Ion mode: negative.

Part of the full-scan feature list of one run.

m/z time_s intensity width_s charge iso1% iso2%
710.921 60 9.6e1 5 1 18 32
232.886 60 1.8e2 6 - - -
272.087 73 8.7e1 9 1 15 -
142.999 74 6.1e1 19 - - -
436.033 75 6.6e1 5 - - -
358.993 75 7.7e1 5 - - -
643.169 79 6.2e1 3 - - -
503.159 79 5.8e1 6 - - -
337.077 82 2.2e2 6 - - -
143.046 87 1.4e2 6 - - -
210.088 87 1.1e2 8 1 18 -
272.087 88 3.8e2 8 1 15 -
651.110 88 1.9e2 7 1 27 25
308.074 88 1.3e2 7 - - -
288.068 88 1.3e2 8 - - -
637.113 88 1.1e2 8 - - -
160.008 88 7.2e1 9 - - -
330.033 88 6.8e1 7 - - -
306.070 88 1.3e3 8 - - -
666.064 88 3.8e2 7 - - -
667.070 88 3.3e2 6 1 34 26
344.031 88 2.7e2 10 - - -
307.078 88 2.5e2 6 - - -
359.994 88 2.3e2 10 - - -
338.066 88 1.1e2 7 1 15 -
404.043 88 8.6e1 4 - - -
358.987 89 2.8e2 10 - - -
254.078 89 2.2e2 9 - - -
128.036 89 1.3e2 7 - - -
179.045 89 8.6e1 7 - - -
705.031 89 7.0e1 6 1 55 -
969.184 90 6.9e1 5 - - -
540.049 92 3.3e2 5 1 20 -
438.037 97 2.8e2 9 1 19 9
436.034 97 1.4e3 9 - - -
437.043 97 2.7e2 8 - - -
913.268 106 8.9e1 4 1 26 -
763.207 112 2.3e2 4 1 33 -
180.066 113 6.8e1 3 - - -
611.137 114 5.0e2 4 1 26 21
665.056 114 6.5e1 4 - - -
513.140 114 1.3e2 6 - - -
326.108 115 5.8e1 4 - - -
645.180 118 1.2e2 4 1 39 -
515.157 118 1.0e2 3 - - -
763.215 119 2.0e2 4 - - -
450.053 121 7.7e2 4 - - -
647.196 121 1.4e2 5 - - -
452.050 121 1.2e2 4 1 17 -
685.174 124 7.0e1 5 1 39 -
645.184 125 9.1e1 4 - - -
340.126 131 8.9e1 3 - - -
303.073 133 9.2e1 4 - - -
500.137 134 1.5e2 3 1 27 -
536.107 139 5.0e2 3 1 27 -
418.083 143 2.2e2 3 - - -
464.069 144 4.3e2 3 1 20 19
224.055 145 2.1e2 2 - - -
208.063 146 7.4e1 3 - - -
303.070 148 3.7e2 3 - - -
401.987 148 1.2e2 3 1 25 -
164.071 154 6.4e1 2 - - -
479.037 155 1.8e2 4 - - -
407.034 155 1.2e3 3 - - -
408.027 155 1.2e3 3 1 15 9
422.022 155 5.6e2 4 - - -
463.047 155 3.1e2 3 1 24 -
504.946 155 1.5e2 3 - - -
424.026 155 1.0e2 5 - - -
865.972 155 8.2e1 3 - - -
477.023 156 1.5e2 4 - - -
423.032 156 9.4e1 4 - - -
382.098 159 1.3e2 2 - - -
316.076 160 3.6e2 3 - - -
684.059 160 1.4e2 2 - - -
414.998 160 9.1e1 3 - - -
588.042 160 7.2e1 2 - - -
662.075 160 5.7e1 2 - - -
322.098 161 1.2e2 4 - - -
404.004 170 7.6e1 5 - - -
478.080 172 1.9e3 3 1 24 21
576.999 172 7.5e1 3 - - -
432.102 177 1.1e2 3 - - -
727.188 178 2.0e2 4 1 39 18
424.038 186 2.1e2 7 - - -
423.051 186 4.4e2 6 - - -
879.051 186 2.2e2 5 1 39 50
864.071 186 1.3e2 4 - - -
892.007 186 8.2e1 4 1 44 -
899.012 186 7.9e1 5 - - -
503.992 186 6.3e1 5 - - -
841.090 187 4.5e3 3 1 31 31
422.034 187 4.0e3 4 - - -
421.043 187 4.0e3 4 - - -
420.512 187 3.6e3 2 - - -
420.678 187 3.6e3 2 - - -
499.999 187 3.3e3 3 1 16 20
420.344 187 2.3e3 4 1 38 22
1315.058 187 1.1e3 4 1 116 89
420.946 187 9.3e2 3 - - -
921.049 187 7.7e2 3 1 35 42
421.521 187 7.7e2 3 - - -
761.137 187 6.9e2 3 1 34 26
421.938 187 6.5e2 2 1 16 -
178.037 187 4.1e2 3 - - -
422.652 187 3.0e2 3 - - -
845.097 187 2.3e2 2 - - -
579.958 187 1.8e2 3 1 14 28
421.770 187 1.7e2 4 - - -
274.991 187 1.6e2 3 - - -
422.767 187 1.5e2 3 1 41 -
1263.149 187 1.4e2 2 1 118 -
241.001 187 1.4e2 3 - - -
886.149 187 1.3e2 5 1 46 -
502.998 187 1.1e2 4 - - -
582.099 187 1.1e2 6 - - -
991.976 187 1.0e2 4 1 96 70
419.393 187 1.0e2 4 - - -
857.090 187 1.0e2 3 - - -
1737.116 187 9.0e1 2 1 121 95
662.048 187 8.5e1 3 - - -
1707.160 187 8.2e1 3 1 64 -
1323.077 187 7.9e1 3 - - -
195.033 187 6.8e1 4 - - -
896.005 187 3.3e2 5 1 59 25
1286.109 187 2.2e2 4 1 47 59
452.022 187 1.8e2 4 - - -
290.986 187 1.5e2 3 - - -
422.537 187 9.2e1 6 - - -
973.963 187 8.9e1 3 1 83 -
1279.177 187 8.1e1 2 - - -
388.038 187 8.0e1 3 - - -
1300.091 187 8.0e1 4 - - -
372.041 187 8.0e1 4 - - -
1284.125 187 7.3e1 3 - - -
925.055 187 5.8e1 3 - - -
894.004 188 9.6e2 5 - - -
865.058 188 4.0e2 5 1 31 28
863.074 188 3.8e2 5 - - -
1314.085 188 9.4e1 3 - - -
814.049 188 1.5e2 5 - - -
248.847 188 8.1e1 6 - - -
518.962 189 2.9e2 3 - - -
436.040 190 8.2e2 9 1 18 18
323.134 190 2.4e2 3 - - -
797.088 190 8.2e1 2 - - -
490.969 190 6.8e1 5 - - -
161.081 193 1.7e2 3 - - -
285.063 193 8.6e1 3 - - -
203.083 194 1.0e2 4 - - -
551.172 198 1.8e2 3 - - -
591.019 203 3.6e2 3 1 30 -
493.092 203 2.9e3 4 - - -
985.218 203 2.4e2 3 1 36 42
494.100 204 2.6e3 3 1 18 8
993.072 204 3.3e2 3 1 37 -
428.104 204 3.2e2 3 - - -
572.058 204 2.3e2 2 - - -
964.128 204 1.2e2 2 - - -
962.141 204 9.1e1 2 - - -
996.074 204 6.4e1 3 - - -
861.218 204 5.8e1 4 - - -
940.159 204 5.7e2 3 1 42 34
1442.140 204 1.3e2 2 - - -
860.203 204 1.2e2 3 - - -
448.564 204 8.3e1 4 - - -
477.025 204 6.8e1 4 - - -
449.846 204 6.5e1 3 - - -
448.045 205 3.1e3 2 - - -
449.035 205 2.1e3 2 - - -
447.553 205 1.4e3 2 - - -
447.690 205 1.3e3 2 - - -
447.367 205 9.8e2 4 - - -
815.153 205 5.2e2 3 1 41 29
895.109 205 4.3e2 3 - - -
450.051 205 4.2e2 3 - - -
948.022 205 4.0e2 3 - - -
479.045 205 3.4e2 4 1 22 22
527.012 205 2.5e2 3 1 23 16
917.089 205 1.7e2 3 1 48 75
950.020 205 1.3e2 4 1 52 35
445.036 205 8.5e1 6 - - -
290.985 205 8.2e1 4 - - -
259.015 205 7.8e1 3 - - -
1398.094 205 7.1e1 3 - - -
421.047 205 7.0e1 5 - - -
1443.124 205 7.0e1 3 - - -
448.832 205 6.2e1 3 - - -
545.974 205 2.2e2 5 - - -
463.049 205 1.9e2 4 1 25 -
385.112 207 1.7e2 3 - - -
223.061 207 4.6e2 3 1 10 -
530.028 207 6.6e1 2 - - -
388.074 212 1.7e2 3 - - -
446.115 213 1.4e2 3 - - -
755.200 214 1.0e2 3 - - -
436.043 215 6.9e1 3 1 24 -
683.241 221 5.8e1 3 - - -
247.061 222 6.9e1 3 - - -
508.096 222 2.2e2 3 1 20 -
351.120 224 9.3e1 3 - - -
739.201 225 2.7e3 3 1 38 12
771.192 225 6.5e2 3 1 38 -
838.121 225 1.5e2 3 1 75 -
1085.299 225 1.3e2 4 - - -
742.206 225 9.0e1 4 - - -
443.997 226 1.3e2 3 - - -
435.066 228 1.5e3 4 - - -
436.057 228 1.5e3 4 1 20 -
450.053 228 1.0e3 4 1 21 20
434.560 228 1.8e2 2 - - -
891.100 228 7.4e1 2 1 53 85
422.056 229 7.5e2 2 1 21 -
420.048 230 6.5e1 16 - - -
811.287 230 6.2e1 4 - - -
385.094 230 3.3e3 2 - - -
824.140 230 7.1e2 3 1 49 17
247.063 230 4.6e2 3 - - -
871.157 230 3.0e2 3 1 46 -
551.176 230 2.4e2 5 1 37 10
295.084 230 8.9e1 3 - - -
870.145 230 6.5e1 3 - - -
386.115 231 1.2e3 3 - - -
205.046 231 1.2e3 3 - - -
223.059 231 9.9e2 3 1 17 -
530.034 231 5.0e2 4 - - -
1210.263 231 3.3e2 3 1 84 -
387.123 231 3.3e2 4 1 14 -
531.039 231 3.1e2 4 - - -
190.027 231 2.9e2 3 - - -
206.057 231 2.4e2 3 - - -
265.074 231 2.1e2 3 1 16 -
164.048 231 1.9e2 3 - - -
325.094 231 1.7e2 3 - - -
771.219 231 1.4e2 2 - - -
769.216 231 1.1e2 3 - - -
501.087 231 1.1e2 3 - - -
473.090 231 9.5e1 3 - - -
822.152 231 6.9e1 3 - - -
485.037 231 6.5e1 2 1 48 -
221.083 231 6.2e1 3 - - -
532.035 231 7.3e1 5 - - -
502.064 231 6.0e1 3 - - -
468.149 233 1.4e2 3 - - -
593.143 233 8.0e1 4 - - -
231.062 234 1.1e3 2 - - -
232.075 234 2.5e2 3 - - -
233.071 234 1.4e2 3 - - -
755.201 234 6.9e1 3 - - -
478.056 236 1.8e3 3 - - -
479.059 236 1.3e3 3 1 15 40
575.978 236 2.5e2 3 - - -
875.168 236 1.4e2 3 1 39 -
955.128 236 1.2e2 3 - - -
477.584 236 7.4e1 3 - - -
861.165 236 7.1e1 4 - - -
711.105 236 6.2e1 3 - - -
509.052 236 3.8e2 3 1 25 -
493.057 237 2.4e2 3 - - -
506.117 237 2.3e2 2 - - -
483.052 237 7.1e1 5 - - -
389.123 238 1.8e2 3 - - -
385.111 239 1.0e3 4 1 22 3
223.061 239 2.4e2 3 - - -
205.051 239 2.3e2 4 - - -
609.146 239 1.9e2 4 1 31 -
577.150 239 1.3e2 3 1 36 -
755.196 239 3.8e3 3 1 36 10
808.109 239 1.4e2 3 1 61 -
855.131 239 1.1e2 3 - - -
681.232 239 8.4e1 4 - - -
247.062 239 8.4e1 3 - - -
854.129 240 9.5e1 5 - - -
667.189 240 7.1e1 6 - - -
431.191 242 4.7e2 3 1 22 -
385.183 242 3.3e2 2 - - -
389.122 243 1.2e2 3 - - -
975.367 243 7.6e1 3 - - -
193.051 243 7.2e1 3 - - -
369.082 243 4.2e2 3 - - -
991.360 243 6.3e1 3 - - -
785.210 244 8.0e1 5 1 42 -
533.164 248 7.4e1 4 - - -
551.173 249 6.9e1 9 - - -
1341.332 249 1.5e2 4 1 67 41
648.153 250 1.4e2 4 - - -
825.236 250 7.9e1 4 - - -
369.083 251 1.6e2 4 - - -
352.104 251 1.4e2 4 1 19 -
460.132 251 1.3e2 4 - - -
755.198 251 2.2e2 3 1 37 -
513.207 252 8.4e1 6 - - -
518.163 255 6.0e1 2 - - -
692.067 256 7.5e1 4 - - -
693.073 256 5.9e1 4 - - -
593.144 256 1.8e3 4 1 31 10
402.088 257 6.6e2 4 - - -
322.093 257 2.6e2 3 - - -
235.119 257 1.3e2 3 - - -
696.149 257 1.2e2 3 - - -
404.087 257 9.9e1 3 - - -
915.279 257 6.3e1 3 - - -
420.038 258 1.8e2 4 1 30 -
581.187 259 9.4e1 3 1 21 -
753.221 262 3.4e2 4 1 38 14
591.169 262 6.2e1 4 1 30 -
385.187 263 2.1e2 3 - - -
475.167 263 1.1e2 4 - - -
530.107 264 1.2e2 3 - - -
402.086 265 6.4e2 4 - - -
403.095 265 1.2e2 3 - - -
521.198 266 7.4e1 3 - - -
739.208 267 2.2e2 3 1 37 -
797.312 268 1.5e2 4 1 61 -
797.324 268 1.8e2 4 1 50 -
813.312 269 1.5e2 5 - - -
509.049 271 1.8e2 3 - - -
543.054 271 8.1e1 3 - - -
477.046 272 3.9e3 3 - - -
478.061 272 1.3e3 3 - - -
446.041 272 1.3e3 3 - - -
447.050 272 9.7e2 3 - - -
479.061 272 9.5e2 3 1 26 9
449.077 272 6.1e2 4 - - -
575.980 272 1.9e2 3 1 34 20
547.007 272 8.0e1 3 - - -
1008.047 272 7.7e1 3 - - -
525.043 272 6.2e1 3 - - -
448.066 272 2.2e3 3 - - -
464.069 272 7.0e2 4 1 18 20
450.072 272 5.0e2 3 - - -
431.189 274 7.5e2 3 1 24 -
530.106 274 2.8e2 4 1 27 -
824.286 274 6.2e1 2 - - -
753.218 275 9.6e1 4 1 36 -
578.156 277 1.4e3 3 1 28 -
676.067 277 2.7e2 3 - - -
677.077 277 2.0e2 3 1 30 -
1155.323 277 8.0e1 4 - - -
959.373 279 7.4e1 4 - - -
385.112 279 6.9e1 3 - - -
975.373 279 6.1e1 4 - - -
565.190 280 1.6e2 3 - - -
521.197 282 2.2e2 3 1 30 -
329.140 282 1.4e2 3 - - -
359.149 282 7.2e1 5 - - -
620.115 282 6.7e1 3 - - -
781.292 283 1.4e2 3 1 37 -
454.020 285 6.2e1 3 - - -
534.166 287 6.2e1 4 - - -
353.107 288 6.6e1 3 - - -
463.140 288 2.5e2 3 1 29 -
562.058 288 2.5e2 4 1 26 -
341.119 288 1.8e2 3 - - -
533.155 288 1.7e2 4 - - -
463.144 289 2.5e2 3 1 29 -
389.126 289 1.1e2 3 - - -
510.189 293 8.6e1 3 - - -
800.105 294 8.7e1 4 - - -
732.054 294 2.6e3 4 1 62 19
339.072 294 1.1e3 3 1 18 -
164.043 294 9.0e2 3 - - -
703.104 294 7.2e2 4 1 31 -
438.995 294 4.9e2 4 1 31 -
179.071 294 4.0e2 4 1 13 -
223.515 294 2.9e2 3 - - -
702.115 294 1.6e2 6 - - -
1073.148 294 1.4e2 3 - - -
728.063 294 1.3e2 3 1 48 -
1075.145 294 1.1e2 3 - - -
239.057 294 9.1e1 3 - - -
209.044 294 8.7e1 5 - - -
166.063 294 8.3e1 3 - - -
1466.143 294 6.3e1 3 - - -
677.128 295 2.5e3 4 1 36 23
223.042 295 2.3e3 2 - - -
224.066 295 8.4e2 4 - - -
133.014 295 6.8e2 4 - - -
208.037 295 4.5e2 5 - - -
731.052 295 4.2e2 5 - - -
735.066 295 3.9e2 4 1 29 36
701.121 295 3.5e2 4 - - -
223.289 295 3.1e2 2 - - -
115.004 295 3.0e2 4 - - -
222.054 295 1.9e2 3 - - -
517.133 295 1.9e2 5 1 25 -
149.024 295 1.7e2 5 1 11 -
165.054 295 1.6e2 4 - - -
561.122 295 1.4e2 4 - - -
807.305 295 1.2e2 3 - - -
1071.129 295 1.1e2 4 1 50 -
445.114 295 1.0e2 6 - - -
711.136 295 1.0e2 5 - - -
1070.122 295 9.7e1 4 - - -
163.040 295 9.0e1 5 - - -
147.046 295 8.9e1 5 - - -
748.054 295 8.7e1 4 - - -
665.130 295 7.6e1 3 1 48 -
695.143 295 7.6e1 4 - - -
178.066 295 6.3e1 6 - - -
